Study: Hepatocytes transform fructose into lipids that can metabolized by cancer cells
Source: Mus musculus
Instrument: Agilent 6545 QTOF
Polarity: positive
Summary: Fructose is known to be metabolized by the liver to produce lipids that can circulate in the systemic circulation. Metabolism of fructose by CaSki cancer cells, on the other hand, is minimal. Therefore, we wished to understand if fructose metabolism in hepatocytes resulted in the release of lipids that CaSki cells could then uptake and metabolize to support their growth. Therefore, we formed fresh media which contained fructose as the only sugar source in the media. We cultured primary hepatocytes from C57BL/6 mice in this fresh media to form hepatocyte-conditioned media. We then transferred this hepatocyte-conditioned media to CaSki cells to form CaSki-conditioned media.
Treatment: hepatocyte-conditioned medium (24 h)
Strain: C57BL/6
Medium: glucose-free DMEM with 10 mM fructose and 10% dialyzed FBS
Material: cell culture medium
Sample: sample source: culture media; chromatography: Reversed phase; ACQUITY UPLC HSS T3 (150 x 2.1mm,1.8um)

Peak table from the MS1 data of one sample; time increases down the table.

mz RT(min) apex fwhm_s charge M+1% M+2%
848.5 8.48 4.0e2 27 - - -
588.8 8.48 3.4e2 3 - - -
892.5 8.48 2.7e2 8 - - -
716.4 8.49 3.7e2 8 - - -
836.8 8.50 3.1e2 5 - - -
667.5 8.53 5.4e2 7 - - -
672.4 8.53 2.9e2 6 - - -
668.0 8.54 4.4e2 8 - - -
660.8 8.56 3.7e2 24 - - -
484.4 8.57 2.8e2 5 - - -
257.3 8.58 4.0e2 17 - - -
214.9 8.58 3.6e2 5 - - -
645.5 8.63 5.5e2 9 - - -
646.0 8.64 4.5e2 6 - - -
610.8 8.67 3.5e2 14 - - -
398.4 8.69 4.2e2 12 - - -
624.0 8.70 4.9e2 6 - - -
1166.7 8.70 3.2e2 9 - - -
588.8 8.70 3.1e2 4 - - -
848.5 8.72 4.8e2 119 - - -
726.8 8.72 4.1e2 31 - - -
716.4 8.72 2.7e2 9 - - -
434.8 8.75 4.0e2 27 - - -
660.5 8.75 3.0e2 7 - - -
836.8 8.76 4.3e2 15 - - -
616.5 8.76 3.5e2 13 - - -
1122.7 8.76 3.3e2 9 - - -
601.9 8.77 5.5e2 6 - - -
1320.7 8.77 3.2e2 6 - - -
257.3 8.77 4.1e2 3 - - -
572.4 8.79 4.0e2 7 - - -
572.4 8.87 3.3e2 5 - - -
456.8 8.87 3.3e2 11 - - -
632.8 8.88 2.6e2 3 - - -
431.4 8.90 4.7e2 8 - - -
214.9 8.90 3.6e2 11 - - -
528.4 8.91 3.5e2 10 - - -
440.4 8.91 3.1e2 2 - - -
227.2 8.92 5.2e2 2 - - -
1012.7 8.93 3.6e2 20 - - -
198.2 8.94 3.7e2 4 - - -
236.9 8.94 3.1e2 6 - - -
209.2 8.95 4.9e2 6 - - -
266.2 8.95 4.3e2 4 - - -
716.4 8.95 3.4e2 11 - - -
660.8 8.95 3.2e2 4 - - -
557.9 8.96 4.0e2 6 - - -
892.5 8.97 3.4e2 11 - - -
820.5 8.98 2.7e2 4 - - -
557.4 8.99 5.6e2 10 - - -
257.3 8.99 4.4e2 9 - - -
660.8 9.00 5.0e2 3 - - -
434.8 9.01 3.4e2 8 - - -
535.9 9.04 3.8e2 7 - - -
535.4 9.06 5.7e2 8 - - -
574.4 9.08 4.2e2 8 - - -
529.4 9.09 3.5e2 4 - - -
1122.7 9.09 3.3e2 16 - - -
456.8 9.11 3.3e2 4 - - -
572.4 9.11 2.9e2 8 - - -
528.4 9.13 2.7e2 3 - - -
434.8 9.14 4.4e2 24 - - -
864.5 9.15 3.6e2 3 - - -
412.9 9.16 4.8e2 17 - - -
484.4 9.16 4.2e2 8 - - -
632.8 9.16 3.6e2 15 - - -
804.5 9.18 4.8e2 98 - - -
257.3 9.18 3.6e2 13 - - -
572.4 9.18 3.0e2 7 - - -
616.5 9.18 2.9e2 7 - - -
760.5 9.21 4.5e2 41 - - -
660.7 9.21 4.1e2 11 - - -
214.9 9.21 3.9e2 3 - - -
908.6 9.24 2.6e2 3 - - -
390.9 9.25 3.3e2 4 - - -
716.4 9.26 3.0e2 5 - - -
616.5 9.26 3.4e2 6 - - -
456.8 9.27 3.7e2 3 - - -
748.8 9.30 5.3e2 3 - - -
748.8 9.33 5.0e2 4 - - -
704.5 9.39 2.7e2 5 - - -
748.8 9.41 5.0e2 5 - - -
488.5 9.45 5.1e2 6 - - -
660.8 9.45 4.1e2 10 - - -
412.9 9.45 3.9e2 29 - - -
892.5 9.45 2.9e2 9 - - -
229.2 9.45 3.6e2 3 - - -
1166.7 9.45 3.2e2 12 - - -
572.4 9.45 3.1e2 5 - - -
226.2 9.46 5.9e2 7 - - -
227.2 9.46 4.5e2 4 - - -
1012.7 9.46 3.3e2 9 - - -
334.3 9.47 5.6e2 6 - - -
181.2 9.47 3.7e2 7 - - -
362.3 9.47 3.4e2 3 - - -
876.7 9.47 3.1e2 4 - - -
236.9 9.47 2.7e2 4 - - -
266.2 9.48 4.7e2 6 - - -
716.4 9.48 3.2e2 4 - - -
858.7 9.48 2.4e2 6 - - -
540.3 9.50 3.7e2 5 - - -
528.4 9.52 3.0e2 11 - - -
660.5 9.55 5.1e2 51 - - -
632.8 9.55 3.0e2 16 - - -
726.8 9.55 3.4e2 24 - - -
214.9 9.55 3.2e2 9 - - -
724.4 9.55 3.1e2 3 - - -
748.8 9.57 4.7e2 2 - - -
434.8 9.59 4.1e2 13 - - -
456.8 9.59 3.1e2 13 - - -
748.8 9.60 4.4e2 5 - - -
832.6 9.60 3.4e2 6 - - -
1166.7 9.62 2.7e2 6 - - -
572.4 9.64 3.5e2 14 - - -
716.4 9.64 2.5e2 8 - - -
703.5 9.66 4.1e2 4 - - -
1144.7 9.68 3.4e2 18 - - -
528.4 9.70 3.5e2 6 - - -
632.8 9.70 3.1e2 8 - - -
892.5 9.70 3.0e2 5 - - -
236.9 9.70 3.0e2 9 - - -
704.5 9.71 2.8e2 5 - - -
788.6 9.72 3.9e2 4 - - -
659.5 9.73 4.1e2 6 - - -
408.3 9.74 4.7e2 6 - - -
334.3 9.74 3.3e2 3 - - -
616.5 9.75 2.7e2 3 - - -
654.3 9.81 5.9e2 6 - - -
724.4 9.82 5.8e2 6 - - -
682.8 9.83 3.4e2 5 - - -
738.4 9.84 5.3e2 5 - - -
924.8 9.84 3.2e2 6 - - -
257.3 9.85 2.9e2 3 - - -
563.6 9.87 3.9e2 13 - - -
528.4 9.88 3.4e2 5 - - -
484.4 9.88 3.2e2 11 - - -
836.8 9.89 4.4e2 72 - - -
726.8 9.90 2.9e2 16 - - -
1166.7 9.90 2.8e2 8 - - -
660.0 9.93 3.8e2 6 - - -
1012.7 9.94 4.3e2 13 - - -
265.3 9.94 2.5e2 3 - - -
1144.7 9.97 3.4e2 2 - - -
672.4 9.97 2.5e2 4 - - -
236.9 9.99 4.0e2 12 - - -
632.8 9.99 3.5e2 8 - - -
682.0 10.01 3.3e2 4 - - -
748.8 10.02 5.3e2 5 - - -
528.4 10.02 3.3e2 7 - - -
682.8 10.02 2.7e2 6 - - -
610.8 10.03 3.2e2 7 - - -
792.8 10.05 5.9e2 3 - - -
1034.7 10.05 2.4e2 5 - - -
616.0 10.06 4.1e2 9 - - -
1166.7 10.06 2.9e2 2 - - -
704.5 10.07 3.7e2 17 - - -
748.8 10.08 4.6e2 5 - - -
1144.7 10.10 3.2e2 5 - - -
660.0 10.10 3.2e2 6 - - -
924.8 10.10 2.8e2 4 - - -
791.6 10.13 4.1e2 4 - - -
792.1 10.13 3.2e2 4 - - -
748.6 10.14 5.5e2 14 - - -
1012.7 10.14 3.5e2 12 - - -
654.8 10.16 2.4e2 4 - - -
908.6 10.17 2.8e2 11 - - -
656.5 10.18 3.0e2 3 - - -
769.5 10.18 5.1e2 6 - - -
703.5 10.18 3.7e2 7 - - -
265.3 10.19 4.6e2 7 - - -
1144.7 10.19 4.2e2 5 - - -
456.8 10.19 3.8e2 21 - - -
1166.7 10.19 2.8e2 4 - - -
214.9 10.20 4.8e2 22 - - -
610.8 10.20 3.3e2 9 - - -
228.2 10.20 3.2e2 8 - - -
726.8 10.20 3.1e2 5 - - -
266.2 10.20 2.3e2 3 - - -
804.5 10.21 4.9e2 293 - - -
836.8 10.21 4.7e2 150 - - -
892.5 10.21 3.7e2 52 - - -
458.4 10.21 3.6e2 4 - - -
748.8 10.22 5.8e2 13 - - -
302.2 10.22 4.1e2 6 - - -
704.0 10.22 3.3e2 8 - - -
770.0 10.23 4.3e2 9 - - -
278.2 10.23 3.6e2 3 - - -
484.4 10.23 3.6e2 6 - - -
682.7 10.23 3.2e2 5 - - -
565.5 10.23 3.2e2 6 - - -
682.0 10.24 3.4e2 4 - - -
936.6 10.25 3.0e2 8 - - -
257.3 10.27 4.8e2 9 - - -
434.8 10.28 4.9e2 92 - - -
224.9 10.28 2.8e2 8 - - -
638.0 10.29 3.9e2 17 - - -
726.8 10.29 2.6e2 3 - - -
1144.7 10.30 2.6e2 3 - - -
726.5 10.35 4.0e2 5 - - -
527.4 10.37 3.1e2 9 - - -
484.4 10.38 3.3e2 5 - - -
747.5 10.39 2.5e2 3 - - -
748.8 10.41 4.4e2 2 - - -
682.7 10.41 3.1e2 2 - - -
638.0 10.42 3.2e2 11 - - -
473.4 10.42 4.1e2 14 - - -
549.9 10.42 2.9e2 7 - - -
224.9 10.42 2.8e2 4 - - -
458.4 10.43 5.1e2 6 - - -
748.8 10.44 5.0e2 4 - - -
214.9 10.47 4.0e2 16 - - -
716.4 10.47 3.6e2 6 - - -
682.8 10.48 3.3e2 10 - - -
593.9 10.49 4.6e2 6 - - -
236.9 10.49 3.2e2 10 - - -
748.8 10.50 4.2e2 4 - - -
858.7 10.51 3.7e2 44 - - -
682.5 10.52 5.8e2 10 - - -
408.3 10.52 3.7e2 6 - - -
412.9 10.54 4.4e2 49 - - -
571.9 10.57 4.6e2 11 - - -
591.6 10.58 3.5e2 6 - - -
748.8 10.59 4.7e2 6 - - -
484.4 10.59 3.4e2 10 - - -
224.9 10.59 2.9e2 5 - - -
505.4 10.61 3.5e2 4 - - -
716.4 10.63 3.0e2 18 - - -
473.4 10.65 3.7e2 16 - - -
748.7 10.66 4.7e2 7 - - -
848.5 10.67 3.4e2 7 - - -
638.5 10.70 5.8e2 9 - - -
748.8 10.70 4.6e2 7 - - -
505.4 10.71 3.7e2 6 - - -
571.9 10.72 4.5e2 8 - - -
725.5 10.73 3.0e2 6 - - -
654.8 10.76 3.1e2 5 - - -
990.7 10.77 3.6e2 2 - - -
760.5 10.78 4.3e2 73 - - -
456.8 10.81 3.9e2 60 - - -
748.8 10.84 3.8e2 3 - - -
858.7 10.86 4.2e2 17 - - -
704.0 10.87 3.1e2 6 - - -
473.4 10.88 3.4e2 9 - - -
236.9 10.91 3.5e2 20 - - -
1168.9 10.91 2.7e2 3 - - -
748.8 10.92 3.9e2 2 - - -
1012.7 10.92 3.2e2 12 - - -
748.8 10.95 3.9e2 4 - - -
610.8 10.99 3.6e2 4 - - -
703.5 11.00 3.9e2 9 - - -
1124.8 11.00 4.5e2 5 - - -
748.8 11.00 4.1e2 3 - - -
990.7 11.01 4.3e2 56 - - -
946.8 11.04 3.4e2 14 - - -
682.0 11.05 3.3e2 4 - - -
948.7 11.06 3.5e2 3 - - -
1012.7 11.06 3.2e2 8 - - -
748.7 11.07 3.9e2 4 - - -
214.9 11.07 3.2e2 11 - - -
319.3 11.08 5.3e2 5 - - -
440.4 11.09 3.3e2 6 - - -
848.5 11.10 3.6e2 32 - - -
1080.8 11.10 5.4e2 8 1 58 -
660.0 11.11 4.0e2 7 - - -
473.4 11.11 3.2e2 3 - - -
748.8 11.12 4.8e2 4 - - -
880.7 11.12 3.1e2 4 - - -
236.9 11.15 2.7e2 8 - - -
654.8 11.15 3.0e2 6 - - -
760.5 11.17 3.5e2 22 - - -
704.5 11.17 3.3e2 10 - - -
628.2 11.19 4.6e2 6 1 53 -
948.7 11.19 3.6e2 3 - - -
682.0 11.20 3.2e2 5 - - -
816.6 11.20 3.9e2 10 - - -
858.7 11.21 4.1e2 19 - - -
610.8 11.21 3.0e2 6 - - -
484.4 11.24 3.7e2 22 - - -
703.5 11.26 2.8e2 6 - - -
224.9 11.29 3.2e2 6 - - -
236.9 11.31 3.1e2 8 - - -
440.4 11.32 2.8e2 5 - - -
1012.7 11.33 2.7e2 3 - - -
340.4 11.34 4.0e2 12 - - -
880.7 11.35 2.7e2 2 - - -
638.0 11.36 3.9e2 3 - - -
858.7 11.38 3.0e2 18 - - -
654.8 11.38 2.7e2 3 - - -
412.9 11.39 3.0e2 5 - - -
440.5 11.40 3.9e2 8 - - -
549.9 11.40 3.6e2 13 - - -
892.5 11.42 2.8e2 8 - - -
848.5 11.43 4.6e2 22 - - -
946.8 11.43 2.8e2 14 - - -
860.7 11.43 2.8e2 3 - - -
478.4 11.44 3.3e2 3 - - -
483.9 11.44 4.5e2 8 - - -
660.8 11.45 5.9e2 71 - - -
748.8 11.45 4.1e2 19 - - -
681.5 11.45 3.9e2 6 - - -
214.9 11.46 3.5e2 7 - - -
716.4 11.47 3.4e2 29 - - -
571.9 11.49 4.0e2 13 - - -
760.5 11.50 3.6e2 2 - - -
224.9 11.51 3.7e2 7 - - -
632.8 11.51 3.5e2 11 - - -
946.8 11.51 2.4e2 5 - - -
704.5 11.52 3.5e2 5 - - -
286.9 11.52 3.2e2 3 - - -
728.6 11.53 2.8e2 5 - - -
214.9 11.55 3.6e2 4 - - -
440.5 11.55 2.9e2 4 - - -
461.4 11.56 5.1e2 5 - - -
616.0 11.56 2.9e2 5 - - -
459.4 11.58 2.8e2 3 - - -
760.5 11.59 4.0e2 9 - - -
704.5 11.59 3.2e2 5 - - -
492.4 11.60 5.0e2 6 - - -
483.4 11.60 4.5e2 4 - - -
1012.7 11.60 3.0e2 3 - - -
820.5 11.60 2.2e2 3 - - -
880.7 11.61 3.4e2 4 - - -
610.8 11.64 2.5e2 3 - - -
593.9 11.68 2.8e2 4 - - -
659.5 11.73 3.9e2 8 - - -
324.3 11.73 3.6e2 4 - - -
681.5 11.73 2.8e2 4 - - -
434.8 11.74 4.7e2 52 - - -
549.9 11.74 3.2e2 5 - - -
660.8 11.75 5.7e2 50 - - -
748.8 11.75 4.4e2 7 - - -
483.4 11.78 4.0e2 5 - - -
224.9 11.79 3.5e2 12 - - -
684.6 11.79 2.7e2 5 - - -
704.5 11.80 3.6e2 17 - - -
946.8 11.82 2.6e2 4 - - -
259.2 11.83 5.8e2 5 - - -
214.9 11.83 4.0e2 9 - - -
478.4 11.83 3.5e2 4 - - -
537.4 11.84 5.0e2 5 - - -
848.5 11.84 3.6e2 17 - - -
388.3 11.85 5.6e2 6 - - -
473.4 11.85 4.6e2 8 - - -
315.2 11.85 3.4e2 5 - - -
858.7 11.89 3.4e2 3 - - -
236.9 11.94 2.8e2 2 - - -
892.5 11.95 3.2e2 9 - - -
412.9 11.95 3.0e2 9 - - -
286.9 11.96 3.5e2 9 - - -
214.9 11.97 3.2e2 4 - - -
505.4 11.97 3.0e2 6 - - -
571.4 11.99 5.0e2 5 - - -
748.7 12.00 3.5e2 3 - - -
792.8 12.01 5.5e2 11 - - -
716.4 12.02 3.0e2 4 - - -
549.4 12.03 4.4e2 5 - - -
615.5 12.07 4.0e2 8 - - -
990.7 12.11 2.7e2 6 - - -
593.4 12.12 3.7e2 7 - - -
214.9 12.14 3.6e2 10 - - -
848.5 12.16 3.9e2 44 - - -
858.7 12.16 3.3e2 15 - - -
904.7 12.17 3.6e2 3 - - -
816.6 12.19 3.8e2 5 - - -
458.4 12.20 4.4e2 5 - - -
880.7 12.22 4.3e2 13 - - -
484.4 12.22 3.9e2 11 - - -
224.9 12.23 3.7e2 17 - - -
685.6 12.25 5.8e2 7 - - -
660.5 12.25 3.2e2 5 - - -
571.4 12.28 3.9e2 5 - - -
456.8 12.30 3.7e2 7 - - -
550.9 12.30 3.6e2 19 - - -
1263.6 12.36 3.8e2 3 - - -
236.9 12.39 2.8e2 3 - - -
858.7 12.40 3.6e2 8 - - -
286.9 12.40 3.2e2 5 - - -
549.4 12.41 3.4e2 6 - - -
660.5 12.45 4.8e2 20 - - -
728.6 12.46 3.5e2 7 - - -
616.5 12.47 4.0e2 8 - - -
550.9 12.48 3.1e2 8 - - -
684.6 12.49 2.7e2 3 - - -
224.9 12.51 4.4e2 9 - - -
286.9 12.56 3.5e2 21 - - -
708.4 12.63 3.6e2 2 - - -
858.7 12.64 4.7e2 14 - - -
434.8 12.64 4.4e2 12 - - -
880.7 12.65 2.5e2 3 - - -
684.6 12.65 3.2e2 5 - - -
642.4 12.66 4.5e2 4 - - -
430.4 12.67 5.2e2 5 - - -
391.3 12.69 3.4e2 2 - - -
615.5 12.69 2.3e2 3 - - -
304.3 12.70 4.0e2 6 - - -
257.3 12.70 4.0e2 4 - - -
302.2 12.70 5.0e2 6 - - -
214.9 12.70 4.6e2 11 - - -
1094.9 12.70 4.4e2 6 - - -
484.4 12.70 3.8e2 22 - - -
